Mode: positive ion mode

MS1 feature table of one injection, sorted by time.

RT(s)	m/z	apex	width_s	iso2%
118	306.542	8.4e3	2	-
118	315.549	3.7e3	1	-
118	347.219	3.5e3	2	-
118	346.965	3.5e3	3	-
118	282.569	3.4e3	2	-
118	359.196	3.4e3	3	-
119	590.125	4.8e3	2	-
119	408.222	1.4e4	2	-
119	509.223	8.3e3	2	-
119	305.087	7.7e3	2	-
119	328.696	7.3e3	1	-
119	350.705	6.4e3	2	-
119	452.097	3.9e3	2	-
119	427.196	3.9e3	2	-
119	498.232	3.5e3	2	-
119	576.301	3.5e3	2	-
119	487.237	5.6e3	2	-
119	265.080	4.6e3	2	-
119	370.203	4.0e3	2	-
119	419.217	3.9e3	2	-
120	430.741	4.4e3	2	-
120	622.323	8.0e3	3	-
120	377.522	6.1e3	2	-
120	300.677	5.5e3	3	-
120	601.767	4.5e3	2	-
120	322.660	4.2e3	2	-
120	319.648	3.7e3	2	-
120	511.298	3.7e3	3	-
120	612.759	3.5e3	2	-
121	546.803	1.0e4	2	-
121	529.310	3.4e3	2	-
121	88.954	2.2e4	2	-
121	198.941	1.3e4	1	-
121	188.919	9.7e3	2	-
121	77.039	9.7e3	2	-
121	88.022	9.2e3	1	-
121	231.907	6.8e3	5	-
121	368.847	5.5e3	2	-
121	221.095	5.1e3	1	-
121	101.950	3.5e3	23	-
